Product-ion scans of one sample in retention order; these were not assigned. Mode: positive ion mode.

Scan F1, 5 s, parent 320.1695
113.907:17 125.056:45 128.090:88 132.917:23 153.103:10 170.954:100 176.890:11 182.934:12 220.911:24 227.805:7 230.836:23 256.826:27 270.139:6 312.033:6

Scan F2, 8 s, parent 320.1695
100.044:100 112.078:33 112.903:24 114.983:21 118.030:36 125.055:22 135.007:18 135.907:20 140.960:22 150.957:23 159.044:20 190.921:21 191.855:19 202.897:80

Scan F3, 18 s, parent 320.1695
100.047:69 100.972:18 104.914:100 105.040:10 121.055:18 124.937:24 128.962:26 134.888:37 156.082:19 161.888:27 163.826:18 172.870:8 223.163:33 244.886:13

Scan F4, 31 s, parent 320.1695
106.990:8 112.964:44 126.081:9 128.869:91 128.924:9 142.906:19 142.939:15 159.894:27 160.903:13 166.022:11 202.911:100 202.984:16 236.162:6 286.781:18

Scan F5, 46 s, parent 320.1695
100.042:62 103.008:36 114.995:30 125.061:38 128.072:26 150.809:11 156.916:100 158.895:20 197.853:53 202.916:66 220.092:41 274.850:39 300.255:13 313.273:12

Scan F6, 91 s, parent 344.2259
110.072:80 112.092:48 120.050:17 122.067:14 125.986:28 126.885:26 129.098:100 135.022:12 136.870:37 155.118:10 162.082:11 182.083:53 200.110:65 286.796:16

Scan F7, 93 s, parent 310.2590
112.076:51 112.111:79 113.067:27 136.074:16 139.082:100 144.913:52 145.919:14 156.887:29 167.110:65 172.928:14 176.939:26 180.119:24 188.033:18 190.855:20

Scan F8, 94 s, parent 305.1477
110.069:100 113.978:33 118.917:27 121.067:53 127.999:39 128.997:39 139.956:56 145.022:28 146.011:27 153.901:34 163.085:35 187.038:32 190.849:82 289.749:38

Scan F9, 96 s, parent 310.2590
110.097:80 110.896:39 112.075:48 112.111:76 113.114:40 122.056:41 139.086:67 149.901:39 152.070:23 152.899:39 164.873:27 167.116:100 174.856:29 209.059:26

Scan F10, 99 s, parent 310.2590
110.061:19 110.093:18 112.078:33 112.110:100 113.111:11 122.057:26 134.070:13 134.889:19 136.114:8 139.082:94 148.024:10 153.100:7 161.002:15 167.880:22

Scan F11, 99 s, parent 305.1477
111.008:83 114.976:35 127.970:42 128.991:56 129.101:55 131.009:47 139.042:43 143.014:100 169.018:86 181.018:44 183.033:47 185.053:54 186.040:34 220.912:41

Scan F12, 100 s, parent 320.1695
105.976:12 112.088:25 112.120:16 114.980:9 118.085:68 127.076:37 134.920:13 136.922:25 140.904:34 149.001:100 190.055:24 202.903:51 205.125:11 289.101:13

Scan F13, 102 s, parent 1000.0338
122.924:95 137.051:46 206.888:26 254.861:49 274.870:37 336.950:30 372.821:71 416.831:42 494.715:26 549.581:33 697.736:26 779.565:100 918.482:28 984.564:32

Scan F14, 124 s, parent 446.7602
112.895:3 122.925:2 174.896:14 176.894:4 196.860:6 212.851:100 212.931:3 213.058:4 213.868:2 214.848:17 234.827:2 236.852:4 352.765:2

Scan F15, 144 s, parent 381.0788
110.073:96 120.077:72 123.054:65 136.060:100 140.075:76 152.913:29 187.240:14 207.970:45 226.130:37 243.270:32 256.313:14 268.911:14 282.877:56 292.242:28

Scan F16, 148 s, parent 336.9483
109.027:100 118.919:22 127.031:27 152.908:15 156.884:48 157.109:24 182.906:45 193.031:60 200.247:12 202.909:53 204.128:19 204.903:79 214.857:61 232.881:11

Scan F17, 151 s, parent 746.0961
108.044:10 136.062:56 150.053:40 151.055:6 178.086:6 204.064:10 276.063:8 302.043:100 303.049:10 312.044:9 320.054:36 321.054:4 400.021:11 410.027:7

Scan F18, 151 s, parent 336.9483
109.026:70 118.919:22 132.036:89 136.922:52 140.997:72 165.937:41 184.906:100 200.905:77 204.900:38 214.854:90 215.869:33 220.910:30 232.861:67 248.990:57

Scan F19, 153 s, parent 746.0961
108.043:19 136.061:48 137.061:6 150.054:40 176.990:6 204.064:10 276.061:9 302.042:100 303.047:17 312.045:7 320.053:34 321.057:11 400.016:10 410.022:6

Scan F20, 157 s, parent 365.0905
108.040:46 119.030:70 134.054:26 136.059:100 138.938:23 156.068:42 170.048:41 195.888:29 198.017:65 202.908:34 203.048:59 220.919:46 227.859:33 232.870:90

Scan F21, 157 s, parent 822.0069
123.052:40 156.885:74 174.896:100 176.888:34 320.865:32 350.001:49 350.883:33 352.683:33 368.886:81 394.977:75 405.961:35 467.920:39 485.932:49 503.944:66

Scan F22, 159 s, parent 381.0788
112.108:62 118.059:44 119.030:16 129.100:19 136.059:95 137.067:33 148.054:14 152.908:20 154.966:21 168.831:22 193.113:20 220.918:100 284.020:14 297.157:18

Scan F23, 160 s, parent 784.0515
160.076:23 178.085:25 204.064:38 222.076:37 312.048:30 312.925:22 330.053:30 330.942:100 339.996:99 350.004:65 368.010:26 410.898:22 437.978:35 447.985:35

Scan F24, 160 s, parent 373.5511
108.044:34 109.048:3 119.033:8 120.080:7 123.060:3 130.064:3 136.061:100 136.930:9 137.062:12 159.070:5 178.948:3 203.079:3 204.066:3 216.854:3

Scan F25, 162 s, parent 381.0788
106.066:47 110.057:29 129.134:53 136.061:100 155.947:70 195.004:37 197.143:21 200.919:90 214.855:41 220.924:26 222.065:32 250.940:51 282.847:22 312.051:20

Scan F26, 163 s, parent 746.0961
108.044:19 136.061:38 137.063:5 150.054:32 178.082:7 204.064:12 258.053:5 276.060:10 302.042:100 303.044:15 320.050:27 400.018:12 410.021:7 594.016:5

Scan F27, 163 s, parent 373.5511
108.044:45 108.090:6 109.047:5 119.031:8 123.052:4 124.056:6 125.067:5 130.063:4 136.062:100 136.928:5 137.065:11 158.064:4 176.995:7 204.062:4

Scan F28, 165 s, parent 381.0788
108.046:24 109.048:15 123.060:19 136.059:28 136.929:12 137.067:11 148.975:11 155.084:28 160.057:17 200.920:13 202.911:13 214.850:12 220.919:100 227.861:16

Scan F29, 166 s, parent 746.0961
108.045:9 136.061:40 150.054:30 176.991:6 178.084:5 204.064:7 276.062:7 302.041:100 303.044:14 320.052:29 400.018:12 410.027:6 428.037:4 594.013:4

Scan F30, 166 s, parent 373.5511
108.043:30 109.051:3 119.037:10 122.055:4 136.062:100 136.932:2 137.062:5 148.056:3 158.064:3 160.067:3 163.043:2 176.990:5 198.068:3 204.060:4

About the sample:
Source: Homo sapiens
Instrument: 6530 QTOF
Run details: time: 30 min
Study: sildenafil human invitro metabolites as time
